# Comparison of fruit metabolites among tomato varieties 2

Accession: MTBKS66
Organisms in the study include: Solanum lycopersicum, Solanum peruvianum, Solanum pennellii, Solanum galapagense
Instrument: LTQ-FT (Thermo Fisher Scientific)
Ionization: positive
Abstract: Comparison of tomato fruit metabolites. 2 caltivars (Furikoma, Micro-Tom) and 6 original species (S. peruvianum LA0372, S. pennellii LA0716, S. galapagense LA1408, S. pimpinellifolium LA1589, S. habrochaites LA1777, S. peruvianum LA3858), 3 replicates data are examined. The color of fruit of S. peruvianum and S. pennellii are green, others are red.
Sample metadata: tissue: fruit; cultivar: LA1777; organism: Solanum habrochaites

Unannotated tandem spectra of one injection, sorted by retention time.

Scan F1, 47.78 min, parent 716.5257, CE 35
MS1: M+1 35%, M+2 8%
mz <- c(575.4324)
intensity <- c(100)

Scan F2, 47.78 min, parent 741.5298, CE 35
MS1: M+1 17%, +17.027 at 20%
mz <- c(599.6514, 600.4341)
intensity <- c(16, 100)

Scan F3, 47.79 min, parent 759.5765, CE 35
mz <- c(413.2744, 478.3855, 479.5142, 496.4224, 497.3425, 502.3901, 503.3787, 504.3489, 575.4965, 599.4317)
intensity <- c(39, 71, 64, 100, 25, 94, 27, 19, 19, 89)

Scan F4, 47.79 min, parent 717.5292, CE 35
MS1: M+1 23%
mz <- c(575.7054, 576.4582)
intensity <- c(19, 100)

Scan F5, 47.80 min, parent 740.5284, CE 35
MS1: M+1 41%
mz <- c(599.3817)
intensity <- c(100)

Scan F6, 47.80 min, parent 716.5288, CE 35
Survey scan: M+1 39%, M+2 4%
mz <- c(575.4082)
intensity <- c(100)

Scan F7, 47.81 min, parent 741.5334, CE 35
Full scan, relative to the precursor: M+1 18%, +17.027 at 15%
mz <- c(599.4829, 600.3924)
intensity <- c(14, 100)

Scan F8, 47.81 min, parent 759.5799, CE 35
mz <- c(471.0966, 479.3490, 496.3327, 497.3224, 502.4941, 503.4927, 536.2797, 576.5425, 599.3596, 717.3666)
intensity <- c(15, 22, 38, 32, 100, 23, 16, 18, 20, 18)

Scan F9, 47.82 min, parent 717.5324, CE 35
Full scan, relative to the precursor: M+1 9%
mz <- c(575.6380, 576.5676)
intensity <- c(21, 100)

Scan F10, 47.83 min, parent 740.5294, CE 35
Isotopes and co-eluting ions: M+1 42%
mz <- c(599.3583)
intensity <- c(100)

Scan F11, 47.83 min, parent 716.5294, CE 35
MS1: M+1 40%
mz <- c(575.4155)
intensity <- c(100)

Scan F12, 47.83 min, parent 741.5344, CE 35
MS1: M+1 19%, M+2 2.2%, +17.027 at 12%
mz <- c(600.3268)
intensity <- c(100)

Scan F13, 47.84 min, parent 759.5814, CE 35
mz <- c(455.2888, 478.3060, 492.1774, 496.3237, 502.3588, 503.3516, 504.5844, 575.4720, 599.4357, 697.7710)
intensity <- c(39, 100, 77, 90, 73, 36, 34, 43, 33, 52)

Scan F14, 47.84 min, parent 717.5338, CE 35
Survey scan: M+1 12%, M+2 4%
mz <- c(576.3062)
intensity <- c(100)

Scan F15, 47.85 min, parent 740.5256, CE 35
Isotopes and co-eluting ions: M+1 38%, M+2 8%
mz <- c(599.3594)
intensity <- c(100)

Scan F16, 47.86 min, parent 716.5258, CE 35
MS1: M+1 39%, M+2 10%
mz <- c(575.4335)
intensity <- c(100)

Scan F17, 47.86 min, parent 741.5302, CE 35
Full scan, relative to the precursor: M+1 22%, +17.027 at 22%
mz <- c(599.5699, 600.4445)
intensity <- c(17, 100)

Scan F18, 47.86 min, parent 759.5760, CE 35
mz <- c(478.2743, 496.3828, 502.3431, 503.3678, 504.9135, 520.5045, 535.7182, 576.5143, 739.1003, 740.9355)
intensity <- c(19, 100, 44, 22, 12, 14, 15, 12, 15, 33)

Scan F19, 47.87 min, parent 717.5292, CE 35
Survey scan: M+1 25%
mz <- c(575.6566, 576.4607)
intensity <- c(16, 100)

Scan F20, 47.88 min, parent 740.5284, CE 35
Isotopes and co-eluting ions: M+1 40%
mz <- c(599.4020)
intensity <- c(100)

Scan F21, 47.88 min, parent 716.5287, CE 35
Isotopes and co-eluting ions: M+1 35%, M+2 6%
mz <- c(575.4055)
intensity <- c(100)

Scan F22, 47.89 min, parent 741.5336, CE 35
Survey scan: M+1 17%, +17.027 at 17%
mz <- c(599.6934, 600.4819)
intensity <- c(21, 100)

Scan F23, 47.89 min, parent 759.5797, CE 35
mz <- c(414.1552, 478.2729, 479.4196, 496.3710, 497.5438, 502.2471, 575.7164, 597.3615, 599.2505, 638.9904)
intensity <- c(16, 48, 15, 43, 19, 100, 31, 23, 20, 35)

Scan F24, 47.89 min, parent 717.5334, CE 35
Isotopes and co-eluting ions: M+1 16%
mz <- c(575.6357, 576.4783)
intensity <- c(26, 100)

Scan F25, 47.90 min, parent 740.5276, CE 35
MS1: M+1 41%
mz <- c(599.3264)
intensity <- c(100)

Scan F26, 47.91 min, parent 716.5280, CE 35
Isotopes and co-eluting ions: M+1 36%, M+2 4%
mz <- c(575.4628)
intensity <- c(100)

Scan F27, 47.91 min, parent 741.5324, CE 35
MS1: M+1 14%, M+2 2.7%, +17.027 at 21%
mz <- c(599.6985, 600.4640)
intensity <- c(21, 100)

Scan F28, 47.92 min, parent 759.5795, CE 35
mz <- c(455.3516, 478.3749, 479.5046, 496.2759, 497.3024, 502.3485, 503.3619, 522.9190, 575.4589, 716.4227)
intensity <- c(23, 41, 31, 57, 41, 28, 100, 22, 22, 24)

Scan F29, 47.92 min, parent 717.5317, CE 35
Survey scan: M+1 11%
mz <- c(575.6624, 576.4760)
intensity <- c(25, 100)

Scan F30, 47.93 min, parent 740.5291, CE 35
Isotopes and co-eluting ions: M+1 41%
mz <- c(599.4132)
intensity <- c(100)
